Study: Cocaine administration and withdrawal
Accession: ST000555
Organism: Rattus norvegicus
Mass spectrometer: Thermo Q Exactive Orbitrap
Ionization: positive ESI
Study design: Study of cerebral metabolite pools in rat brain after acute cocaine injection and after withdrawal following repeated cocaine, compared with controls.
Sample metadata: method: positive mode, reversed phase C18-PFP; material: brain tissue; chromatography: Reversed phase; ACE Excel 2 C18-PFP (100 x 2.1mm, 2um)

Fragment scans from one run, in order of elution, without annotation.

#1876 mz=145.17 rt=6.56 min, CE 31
strong (>30%): 85.14 127.03
medium (5-30%): 99.05
weak (<5%): 86.09 103.21 128.13

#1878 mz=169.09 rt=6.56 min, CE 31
strong (>30%): 141.18 151.09
medium (5-30%): 107.20 109.23 123.17 137.09 140.25 150.22 152.15
weak (<5%): 122.14 124.10 125.12 126.18 149.08

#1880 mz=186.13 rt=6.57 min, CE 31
strong (>30%): 110.07 167.06 168.06 168.99 170.00
medium (5-30%): 104.06 120.02 123.23 139.18 140.09 143.07 151.11 154.00 157.03

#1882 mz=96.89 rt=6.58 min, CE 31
strong (>30%): 79.09
medium (5-30%): 55.30 69.17
weak (<5%): 67.60 70.18 97.00

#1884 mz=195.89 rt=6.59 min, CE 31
strong (>30%): 164.09

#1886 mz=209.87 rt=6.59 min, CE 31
strong (>30%): 177.95
medium (5-30%): 139.12 163.06 164.01 167.11
weak (<5%): 182.08 191.10 192.08

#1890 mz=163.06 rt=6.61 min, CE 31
strong (>30%): 107.07 131.98 133.93
medium (5-30%): 89.04 101.14 117.09 118.00 119.07 129.98 131.05 135.04 144.28 145.08 149.99

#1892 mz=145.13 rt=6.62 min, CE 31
strong (>30%): 85.11 127.05
medium (5-30%): 99.10
weak (<5%): 86.18 98.15 103.20

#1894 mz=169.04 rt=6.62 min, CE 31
strong (>30%): 141.11 151.11
medium (5-30%): 107.10 109.25 123.13 136.98 140.14 150.32 152.18
weak (<5%): 122.14 125.17 126.08 136.24 149.05

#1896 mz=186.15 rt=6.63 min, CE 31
strong (>30%): 110.12 167.08 168.22 169.06 169.98
medium (5-30%): 123.13 126.17 139.12 140.10 143.06 151.07 154.07 157.02 158.10

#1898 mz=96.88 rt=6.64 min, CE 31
strong (>30%): 79.05
medium (5-30%): 55.15 69.11
weak (<5%): 97.14

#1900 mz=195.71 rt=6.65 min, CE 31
strong (>30%): 163.92
weak (<5%): 178.07

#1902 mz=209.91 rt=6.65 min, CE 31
strong (>30%): 177.92
medium (5-30%): 139.12 163.04 163.99 167.16
weak (<5%): 179.88 182.08 191.08 192.04

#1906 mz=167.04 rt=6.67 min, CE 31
strong (>30%): 120.09 121.11 135.05 149.10
medium (5-30%): 107.18 123.12 124.09 125.11 133.98 138.08 139.11 147.97 150.06 152.96

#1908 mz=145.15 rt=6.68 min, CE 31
strong (>30%): 85.10 127.02
medium (5-30%): 99.08
weak (<5%): 86.20 103.10

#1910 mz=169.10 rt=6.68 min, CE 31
strong (>30%): 141.11 151.08
medium (5-30%): 107.12 109.20 123.20 137.06 140.30 150.24 152.04
weak (<5%): 122.16 124.08 126.14 149.02

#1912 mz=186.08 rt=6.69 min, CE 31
strong (>30%): 110.07 157.01 167.06 168.20 169.10 170.10
medium (5-30%): 111.20 120.09 123.19 126.11 139.10 142.82 151.09 154.01

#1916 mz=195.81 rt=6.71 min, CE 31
strong (>30%): 163.98

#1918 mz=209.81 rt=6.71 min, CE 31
strong (>30%): 177.88
medium (5-30%): 139.18 163.01 164.07 167.16 192.06
weak (<5%): 179.99 182.03 191.06 195.86

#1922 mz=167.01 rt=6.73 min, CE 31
strong (>30%): 120.15 121.11 135.02 139.16 149.08
medium (5-30%): 105.05 107.11 123.18 125.13 134.05 136.10 138.10 148.12 150.09

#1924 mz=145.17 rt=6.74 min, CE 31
strong (>30%): 85.13 127.02
medium (5-30%): 99.11
weak (<5%): 86.19 103.16

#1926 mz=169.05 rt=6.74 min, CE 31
strong (>30%): 141.11 151.07
medium (5-30%): 107.11 109.25 123.12 137.08 140.24 150.22 152.11
weak (<5%): 122.16 125.17 126.13 133.22 149.00

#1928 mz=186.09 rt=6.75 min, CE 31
strong (>30%): 110.08 167.07 168.24 169.07 169.99
medium (5-30%): 104.16 120.00 123.20 126.08 139.13 140.12 143.14 151.13 157.11

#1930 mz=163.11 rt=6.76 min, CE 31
strong (>30%): 107.06 131.94 133.95
medium (5-30%): 89.10 117.08 117.98 119.04 129.94 131.03 135.04 145.04 146.03
weak (<5%): 144.09 150.04

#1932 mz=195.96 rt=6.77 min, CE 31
strong (>30%): 163.94
weak (<5%): 177.05 178.04

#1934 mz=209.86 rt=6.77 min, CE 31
strong (>30%): 177.90
medium (5-30%): 139.06 163.06 164.00 167.13 191.08 192.05
weak (<5%): 181.15 182.09

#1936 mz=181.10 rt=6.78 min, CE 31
strong (>30%): 133.15 134.16 149.01
medium (5-30%): 135.10 152.11 162.04 163.07
weak (<5%): 132.11 153.19 164.11

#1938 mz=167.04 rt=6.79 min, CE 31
strong (>30%): 120.08 121.10 135.06 138.08 139.14 149.04
medium (5-30%): 105.00 107.21 123.19 125.15 134.11 136.05 148.07 150.03

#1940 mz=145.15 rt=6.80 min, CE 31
strong (>30%): 85.10 127.03
medium (5-30%): 99.08
weak (<5%): 86.18 103.19

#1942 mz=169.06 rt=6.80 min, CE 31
strong (>30%): 141.13 151.09
medium (5-30%): 107.21 109.21 123.14 137.02 140.29 150.20 152.13
weak (<5%): 122.16 125.14

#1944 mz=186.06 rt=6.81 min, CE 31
strong (>30%): 110.12 167.11 168.23 169.13 170.10
medium (5-30%): 95.01 104.09 120.06 123.16 139.11 140.09 142.87 151.14 157.12

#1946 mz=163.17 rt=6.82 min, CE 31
strong (>30%): 107.10 131.99 133.94
medium (5-30%): 89.15 117.12 118.01 131.02 145.05 146.04
weak (<5%): 101.16 105.05 119.10 135.02 149.96

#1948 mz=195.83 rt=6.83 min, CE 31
strong (>30%): 163.95
medium (5-30%): 178.05
weak (<5%): 151.03 154.06 177.08

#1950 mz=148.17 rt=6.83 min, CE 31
strong (>30%): 102.13 129.08 130.08
medium (5-30%): 88.16 101.10 121.12
weak (<5%): 131.02

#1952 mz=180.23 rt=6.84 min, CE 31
strong (>30%): 133.17 134.14 162.06 163.14
medium (5-30%): 132.17 135.12 150.93 152.10 161.19
weak (<5%): 121.15 137.15 145.13 147.95 153.15

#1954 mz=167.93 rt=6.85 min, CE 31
strong (>30%): 121.11 149.31 150.05
medium (5-30%): 107.07 122.24 123.14 124.17 125.16 126.06 134.94 136.13 139.13 140.16 151.08

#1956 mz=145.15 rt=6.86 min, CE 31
strong (>30%): 85.10 127.03
medium (5-30%): 99.09
weak (<5%): 86.18 98.36 103.19

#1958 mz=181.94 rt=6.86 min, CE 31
strong (>30%): 133.15 134.14 135.13
medium (5-30%): 136.13 149.02 154.12 163.23 164.06
weak (<5%): 150.00 153.09 161.99 165.13

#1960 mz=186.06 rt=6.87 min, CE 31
strong (>30%): 110.07 167.06 168.13 169.04 169.97
medium (5-30%): 104.15 120.08 123.16 126.08 139.17 140.20 142.98 149.07 157.17

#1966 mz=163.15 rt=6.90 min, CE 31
strong (>30%): 107.16 132.02 133.92
medium (5-30%): 89.11 105.12 117.09 118.01 119.02 131.10 135.06 144.16 145.09 145.97 150.00

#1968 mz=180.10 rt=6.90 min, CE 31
strong (>30%): 133.14 134.15 150.99 152.06 162.14 163.05
medium (5-30%): 132.28 135.19 145.10 146.94 161.24
weak (<5%): 105.13 138.08 150.10

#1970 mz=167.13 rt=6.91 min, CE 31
strong (>30%): 120.15 121.18 139.09 148.94
medium (5-30%): 105.13 107.15 122.19 123.08 124.10 125.13 135.10 138.13 140.17 150.06

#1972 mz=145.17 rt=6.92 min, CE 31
strong (>30%): 85.11 127.02
medium (5-30%): 99.17
weak (<5%): 86.17 102.09 103.17

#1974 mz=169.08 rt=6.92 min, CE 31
strong (>30%): 141.12 151.09
medium (5-30%): 107.09 109.15 123.14 140.27 150.27 152.09
weak (<5%): 122.15 125.12 127.18 137.13

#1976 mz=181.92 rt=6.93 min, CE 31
strong (>30%): 133.15 134.15 135.14
medium (5-30%): 136.17 149.05 154.11 163.18 164.02
weak (<5%): 153.19 160.98 161.97 165.06

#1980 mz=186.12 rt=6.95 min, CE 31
strong (>30%): 110.12 167.11 168.13 169.08 170.04
medium (5-30%): 95.10 104.13 120.12 123.13 139.09 140.08 142.51 143.13 157.03

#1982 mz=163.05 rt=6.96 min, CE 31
strong (>30%): 107.14 131.95
medium (5-30%): 89.17 101.16 117.10 118.04 119.02 131.01 134.02 135.05 144.05 145.07 146.03
weak (<5%): 129.94

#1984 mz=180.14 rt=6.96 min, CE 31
strong (>30%): 133.16 134.12 151.01 162.01 163.05
medium (5-30%): 132.25 135.20 152.09 161.01
weak (<5%): 137.15 138.19 144.97 146.92 153.17

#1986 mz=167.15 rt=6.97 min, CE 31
strong (>30%): 120.12 121.11 139.08 149.06
medium (5-30%): 105.02 107.20 123.08 124.05 125.23 134.98 138.08 140.09 148.13 150.07

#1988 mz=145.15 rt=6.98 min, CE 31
strong (>30%): 85.11 127.04
medium (5-30%): 99.10
weak (<5%): 86.18 103.18

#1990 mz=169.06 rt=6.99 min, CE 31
strong (>30%): 141.12 151.11
medium (5-30%): 107.20 109.10 123.15 140.24 150.23 152.11
weak (<5%): 122.18 125.08 126.21

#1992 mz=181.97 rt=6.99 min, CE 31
strong (>30%): 133.11 134.14 135.14
medium (5-30%): 136.12 154.11 163.29 164.04
weak (<5%): 149.06 153.13 162.11

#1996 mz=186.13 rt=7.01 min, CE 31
strong (>30%): 110.12 167.07 168.23 169.13 170.00
medium (5-30%): 95.06 104.13 120.03 123.11 139.18 140.22 142.97 151.06 157.05

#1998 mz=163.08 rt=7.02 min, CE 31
strong (>30%): 107.06
medium (5-30%): 89.16 101.11 117.06 119.01 131.03 132.02 134.01 135.06 144.05 145.11 145.97
weak (<5%): 118.03 127.11

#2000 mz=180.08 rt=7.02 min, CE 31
strong (>30%): 133.11 134.13 150.99 152.05 162.04 163.01
medium (5-30%): 132.32 135.13 145.06 161.18
weak (<5%): 137.17 138.19 146.99 150.15

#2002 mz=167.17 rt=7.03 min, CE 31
strong (>30%): 120.12 121.18 139.09 149.07
medium (5-30%): 105.13 107.17 122.12 123.11 124.09 125.14 138.21 140.05 148.20 150.13

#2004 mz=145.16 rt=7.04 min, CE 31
strong (>30%): 85.14 127.03
medium (5-30%): 99.11
weak (<5%): 86.19 102.00 103.17

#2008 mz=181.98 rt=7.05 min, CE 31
strong (>30%): 133.11 134.12 135.13
medium (5-30%): 136.10 154.14 163.20 164.03
weak (<5%): 140.13 149.08 153.13 161.08 161.99 165.14

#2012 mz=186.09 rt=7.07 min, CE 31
strong (>30%): 110.08 167.07 168.21 169.08 170.00
medium (5-30%): 95.15 104.12 120.08 123.18 139.17 140.19 143.06 151.10 157.09

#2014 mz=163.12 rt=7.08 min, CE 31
strong (>30%): 107.09
medium (5-30%): 89.15 101.22 117.04 119.07 127.11 131.06 132.07 133.99 135.04 144.11 145.08 145.97
weak (<5%): 147.07

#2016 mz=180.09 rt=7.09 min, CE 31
strong (>30%): 133.13 134.14 150.98 162.05 163.13
medium (5-30%): 132.10 135.11 145.16 152.16 161.15
weak (<5%): 105.06 138.11 147.04 150.28

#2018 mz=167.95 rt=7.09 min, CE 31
strong (>30%): 121.07 140.08 149.08 150.04
medium (5-30%): 105.10 107.17 122.13 123.06 124.17 125.17 126.17 131.25 139.10 151.10

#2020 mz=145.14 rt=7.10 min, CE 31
strong (>30%): 85.15 126.99
medium (5-30%): 99.08
weak (<5%): 86.11 101.97 103.16

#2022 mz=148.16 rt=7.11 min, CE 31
strong (>30%): 102.09 129.06 130.06
medium (5-30%): 88.17 101.11 131.14
weak (<5%): 121.16

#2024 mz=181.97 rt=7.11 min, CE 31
strong (>30%): 133.12 134.15 135.12 164.00
medium (5-30%): 136.12 154.15 163.14
weak (<5%): 153.07 162.02 165.07

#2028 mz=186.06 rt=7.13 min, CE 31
strong (>30%): 110.13 167.09 169.02 170.00
medium (5-30%): 95.15 104.12 120.12 123.23 139.15 140.17 143.07 151.16 157.04 168.08

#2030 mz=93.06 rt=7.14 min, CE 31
strong (>30%): 75.07
medium (5-30%): 57.13

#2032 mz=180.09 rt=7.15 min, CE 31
strong (>30%): 133.10 134.14 150.93 162.00 163.09
medium (5-30%): 132.28 135.10 145.03 152.09 161.01
weak (<5%): 105.05 112.10 137.18 147.06

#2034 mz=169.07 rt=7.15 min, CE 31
strong (>30%): 141.12 151.10
medium (5-30%): 107.11 109.22 123.09 140.28 150.17 152.16
weak (<5%): 122.03 124.16 125.15 126.16

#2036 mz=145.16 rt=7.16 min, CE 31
strong (>30%): 85.14 127.05
medium (5-30%): 99.10
weak (<5%): 86.19 102.00 103.24

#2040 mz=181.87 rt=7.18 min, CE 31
strong (>30%): 133.16 134.11 135.11 164.01
medium (5-30%): 136.09 154.15 163.22
weak (<5%): 153.04 161.99 165.08

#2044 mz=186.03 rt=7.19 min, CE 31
strong (>30%): 110.06 167.06 168.22 169.13 170.03
medium (5-30%): 77.08 95.07 104.10 120.11 123.09 139.13 142.98 151.06 157.15

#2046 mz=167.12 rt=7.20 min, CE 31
strong (>30%): 120.07 121.18 139.09 149.08
medium (5-30%): 105.13 107.16 123.18 124.15 125.06 131.17 138.15 140.18 148.14 150.08

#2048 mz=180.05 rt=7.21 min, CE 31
strong (>30%): 133.14 134.13 151.01 162.09 163.16
medium (5-30%): 132.02 135.15 145.07 152.13 161.14
weak (<5%): 105.17 137.15 146.94 165.17

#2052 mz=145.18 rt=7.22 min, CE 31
strong (>30%): 85.15 127.04
medium (5-30%): 99.17
weak (<5%): 86.13 101.98 103.16

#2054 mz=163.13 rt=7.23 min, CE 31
strong (>30%): 89.14 107.08 145.12 145.98
medium (5-30%): 101.03 117.07 119.03 126.99 132.06 134.09 135.07 136.02 144.08 147.12

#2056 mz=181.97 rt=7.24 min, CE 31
strong (>30%): 133.14 134.14 135.13 163.99
medium (5-30%): 154.07 163.22
weak (<5%): 136.20 153.09 162.08

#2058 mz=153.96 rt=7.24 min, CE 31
strong (>30%): 135.08 135.93
medium (5-30%): 93.22 95.15 107.11 109.17 121.05 125.09
weak (<5%): 71.08 97.18 108.07 111.22 126.08 137.11

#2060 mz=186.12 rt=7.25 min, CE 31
strong (>30%): 110.10 167.09 169.02 170.00
medium (5-30%): 77.05 95.07 104.15 120.06 123.18 139.10 142.91 151.23 157.11 168.09

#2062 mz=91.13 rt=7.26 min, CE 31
strong (>30%): 73.10
medium (5-30%): 72.04

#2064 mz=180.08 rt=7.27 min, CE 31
strong (>30%): 133.10 134.12 151.03 162.09 163.09
medium (5-30%): 132.10 135.16 137.10 145.06 152.09 161.22
weak (<5%): 105.06 123.23 150.18

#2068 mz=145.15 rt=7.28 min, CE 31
strong (>30%): 85.13 127.02
medium (5-30%): 99.09
weak (<5%): 86.14 102.05 103.09

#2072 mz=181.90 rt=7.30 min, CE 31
strong (>30%): 133.16 134.15 135.12 163.97
medium (5-30%): 136.21 154.19 163.19
weak (<5%): 123.17 153.15 160.98 162.02 165.07

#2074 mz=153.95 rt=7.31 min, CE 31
strong (>30%): 135.09 135.95
medium (5-30%): 93.12 95.19 107.17 109.22 121.05 125.13
weak (<5%): 97.18 108.11 111.06 126.16 137.06

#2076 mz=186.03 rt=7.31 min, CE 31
strong (>30%): 110.08 167.07 168.99 170.09
medium (5-30%): 77.09 95.03 104.18 120.08 123.23 139.16 143.00 151.15 157.17 168.07

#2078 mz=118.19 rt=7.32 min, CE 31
strong (>30%): 72.08 100.09
medium (5-30%): 75.11 90.16 99.14 101.16 118.11
weak (<5%): 56.09 58.19 59.20 70.16 74.10 85.28 91.07

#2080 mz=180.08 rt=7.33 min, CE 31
strong (>30%): 133.10 134.13 151.01 162.01 163.03
medium (5-30%): 132.30 135.18 152.10 161.01
weak (<5%): 137.07 144.07 145.08 147.04 165.15

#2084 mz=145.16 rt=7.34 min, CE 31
strong (>30%): 85.14 127.07
medium (5-30%): 86.20 99.07
weak (<5%): 102.06 103.16

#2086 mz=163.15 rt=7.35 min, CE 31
strong (>30%): 107.14 146.03
medium (5-30%): 89.08 101.15 105.13 117.09 119.00 132.06 134.03 135.03 136.02 144.07 145.03 147.11

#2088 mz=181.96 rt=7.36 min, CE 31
strong (>30%): 133.15 134.15 135.15 163.98
medium (5-30%): 136.12 154.08 163.26
weak (<5%): 153.09 160.97 162.12 165.16

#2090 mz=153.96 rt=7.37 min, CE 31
strong (>30%): 135.09 135.98
medium (5-30%): 93.10 95.13 107.09 109.13 121.13 125.07
weak (<5%): 97.13 108.12 110.16 111.10 126.08 137.06
